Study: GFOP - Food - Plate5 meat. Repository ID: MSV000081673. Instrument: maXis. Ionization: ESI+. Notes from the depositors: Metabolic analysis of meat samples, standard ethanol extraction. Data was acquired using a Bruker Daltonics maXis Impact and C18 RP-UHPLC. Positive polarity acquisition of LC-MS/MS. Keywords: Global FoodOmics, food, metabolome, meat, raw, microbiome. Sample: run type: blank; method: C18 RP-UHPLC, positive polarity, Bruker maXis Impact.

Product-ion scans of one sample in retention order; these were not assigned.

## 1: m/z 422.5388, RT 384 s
m/z: 131.001,149.012,167.020,415.973
RelativeIntensity: 100,69,29,13

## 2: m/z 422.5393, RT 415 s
m/z: 131.002,149.013,167.020,393.966,413.979
RelativeIntensity: 78,100,61,20,16

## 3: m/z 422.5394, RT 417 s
m/z: 131.003,149.010,167.023,307.968,413.980
RelativeIntensity: 85,100,22,12,17

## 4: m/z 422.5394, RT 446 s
m/z: 131.000,149.010,167.019,393.964,395.970
RelativeIntensity: 100,94,37,21,21

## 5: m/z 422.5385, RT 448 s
m/z: 131.001,149.010,167.022,318.494,376.517
RelativeIntensity: 100,98,55,30,24

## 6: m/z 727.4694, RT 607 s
m/z: 87.045,475.284,704.457,727.470
RelativeIntensity: 7,5,5,100

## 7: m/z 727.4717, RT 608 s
m/z: 203.054,284.814,704.472,704.973,727.470
RelativeIntensity: 5,5,6,5,100

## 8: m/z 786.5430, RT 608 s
m/z: 203.052,284.814,285.813,786.543
RelativeIntensity: 5,5,5,100

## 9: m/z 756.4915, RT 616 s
m/z: 337.103,733.489,734.489,756.492
RelativeIntensity: 7,6,4,100

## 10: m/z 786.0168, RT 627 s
m/z: 190.901,203.049,284.812,417.245,475.288,762.507,786.015
RelativeIntensity: 7,4,5,4,4,5,100

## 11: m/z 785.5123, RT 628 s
m/z: 190.903,203.056,337.104,417.253,591.378,762.506,763.016,785.515
RelativeIntensity: 7,11,7,5,6,6,6,100

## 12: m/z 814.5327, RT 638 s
m/z: 87.046,475.282,765.484,791.529,814.531
RelativeIntensity: 5,6,5,7,100

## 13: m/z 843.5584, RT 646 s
m/z: 87.046,99.081,200.118,203.131,337.107,417.247,475.291,533.340,591.374,649.408,707.463,823.537,843.556
RelativeIntensity: 4,3,3,3,6,4,4,3,6,5,3,3,100

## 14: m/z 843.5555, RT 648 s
m/z: 87.047,190.900,284.815,337.102,417.248,533.331,591.371,649.412,843.554
RelativeIntensity: 7,5,5,5,3,3,4,4,100

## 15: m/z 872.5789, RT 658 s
m/z: 87.044,157.125,190.903,203.054,337.106,359.210,365.139,417.249,475.284,533.332,591.373,649.412,707.457,765.494,872.576
RelativeIntensity: 5,5,18,5,5,3,3,8,4,5,5,6,5,3,100

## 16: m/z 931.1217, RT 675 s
m/z: 87.043,117.093,157.121,190.904,200.118,233.175,416.776,417.244,475.285,476.295,533.329,534.336,591.374,649.413,707.455,765.498,823.544,881.583,928.163,928.637,929.135,931.119
RelativeIntensity: 5,2,4,5,3,2,3,2,4,4,5,2,7,4,4,5,3,3,3,5,3,100

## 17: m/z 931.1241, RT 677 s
m/z: 87.045,99.081,157.116,190.900,200.123,203.048,319.209,417.243,475.288,533.332,591.366,649.418,707.455,765.504,766.502,823.539,907.617,908.123,928.131,928.648,929.156,931.120
RelativeIntensity: 3,3,2,4,3,2,2,4,4,4,5,6,4,4,3,4,4,2,4,6,4,100

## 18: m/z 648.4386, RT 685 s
m/z: 132.983,190.902,207.024,337.104,338.106,380.247,389.254,438.280,563.383,621.406,632.771,648.441
RelativeIntensity: 4,4,5,36,5,7,7,6,5,5,5,100

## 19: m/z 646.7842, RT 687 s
m/z: 190.900,203.053,313.195,337.104,380.248,505.336
RelativeIntensity: 59,85,49,100,48,65

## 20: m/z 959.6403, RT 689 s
m/z: 87.044,157.119,175.131,190.902,200.118,203.130,244.165,258.166,417.253,533.342,591.375,649.419,707.462,765.502,766.512,823.544,824.536,881.575,957.172,957.684,959.641
RelativeIntensity: 6,3,4,4,3,3,3,3,3,3,7,7,7,5,3,4,3,4,5,3,100

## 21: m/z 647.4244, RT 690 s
m/z: 132.986,203.050,337.105,380.247,394.246,423.262,563.374,568.861,632.075,647.425
RelativeIntensity: 9,8,26,6,8,6,6,5,11,100

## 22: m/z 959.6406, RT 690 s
m/z: 99.080,115.074,200.123,203.127,417.241,475.289,591.365,649.411,765.496,823.535,824.524,881.577,939.636,957.668,959.640
RelativeIntensity: 4,4,3,3,3,4,4,4,5,3,3,4,5,4,100

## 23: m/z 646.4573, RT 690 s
m/z: 190.896,207.024,337.106,365.221,389.254,467.313
RelativeIntensity: 45,53,100,40,58,38

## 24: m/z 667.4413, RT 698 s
m/z: 99.082,135.002,207.021,380.249,452.291,452.782,475.293,481.306,568.885,667.447
RelativeIntensity: 5,7,7,6,6,5,7,7,5,100

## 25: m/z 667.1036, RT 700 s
m/z: 87.044,184.979,207.023,231.085,337.101,417.245,423.261,452.281,533.332,622.028,649.408,651.435,652.100,661.566,667.106
RelativeIntensity: 4,5,3,3,4,4,6,4,6,4,6,6,4,4,100

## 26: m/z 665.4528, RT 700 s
m/z: 90.977,132.988,135.004,136.060,158.965,409.766,539.857,649.414,651.756,652.107,663.467,663.745
RelativeIntensity: 64,38,41,88,99,45,38,38,100,55,41,39

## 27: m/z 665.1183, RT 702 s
m/z: 117.088,135.004,158.963,394.244,409.272,457.272,467.309,475.291,481.315,496.329,563.382,621.423,622.031,651.442,652.106,652.439,662.753
RelativeIntensity: 73,73,100,56,70,55,59,63,55,57,68,64,54,75,64,62,97

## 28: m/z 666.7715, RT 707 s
m/z: 135.001,158.960,184.982,207.026,283.276,409.267,447.286,495.263,496.260,551.330,552.328,607.390,608.379,663.458,664.463,666.767
RelativeIntensity: 17,14,11,12,11,12,13,43,21,27,16,13,11,16,10,100

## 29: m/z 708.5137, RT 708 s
m/z: 203.051,256.915,337.111,439.208,440.211,495.268,496.271,497.271,551.259,551.329,552.330,553.338,607.294,607.392,608.395,609.400,663.453,664.460,665.464,705.469,705.809,706.134
RelativeIntensity: 15,4,4,11,5,62,21,3,4,88,33,8,3,87,33,11,100,40,7,6,7,5

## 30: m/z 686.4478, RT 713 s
m/z: 132.987,135.004,356.215,394.246,423.270,452.274,475.298,533.337,670.789,671.119,683.428,686.449
RelativeIntensity: 3,3,3,4,4,3,4,4,3,3,4,100

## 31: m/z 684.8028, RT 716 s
m/z: 132.988,135.000,207.024,447.287,475.287,481.310,510.826,539.350,591.366,670.784,671.101
RelativeIntensity: 58,94,62,64,60,67,60,72,100,52,70

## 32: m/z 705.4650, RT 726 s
m/z: 87.044,135.007,190.903,203.052,207.028,417.248,452.293,495.269,690.116,690.463,690.801,705.463
RelativeIntensity: 10,6,10,18,6,6,7,6,6,7,8,100

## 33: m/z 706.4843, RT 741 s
m/z: 135.003,203.054,365.133,706.480
RelativeIntensity: 7,6,8,100

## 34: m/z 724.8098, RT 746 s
m/z: 135.001,207.026,226.951,394.242,417.240,452.784,475.287,685.435,709.816,710.146,724.810
RelativeIntensity: 14,11,7,9,10,6,6,19,16,8,100

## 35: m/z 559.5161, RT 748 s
m/z: 135.000,158.965,559.518
RelativeIntensity: 6,5,100

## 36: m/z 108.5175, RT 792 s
m/z: 57.937,88.004,90.948,97.008,98.953,99.951,101.946,102.954,106.014
RelativeIntensity: 86,44,24,100,23,35,40,23,47

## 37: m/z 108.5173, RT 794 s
m/z: 57.937,87.004,88.005,90.950,97.011,99.948,101.948,106.014
RelativeIntensity: 71,33,38,23,100,65,45,64

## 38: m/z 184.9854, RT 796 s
m/z: 55.937,57.937,59.933,72.937,90.948,93.955,97.969,98.967,102.957,108.960,113.963,114.964,115.979,116.971,117.979,118.941,118.967,119.977,126.968,127.971,128.938,128.962,131.974,132.957,136.953,141.958,148.964,159.968
RelativeIntensity: 7,6,4,5,5,4,69,7,5,4,59,4,14,100,22,21,29,5,17,5,9,6,35,4,24,8,3,6

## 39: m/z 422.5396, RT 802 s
m/z: 98.976,116.982,131.001,149.011,167.024,252.905,289.956,297.990,351.962,393.973
RelativeIntensity: 16,9,100,61,35,12,8,8,10,16

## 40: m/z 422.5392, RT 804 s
m/z: 98.974,131.001,149.012,167.022,264.913,291.932,393.969
RelativeIntensity: 14,100,84,44,10,9,12

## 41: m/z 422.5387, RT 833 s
m/z: 98.975,131.002,149.013,167.022
RelativeIntensity: 25,52,100,41
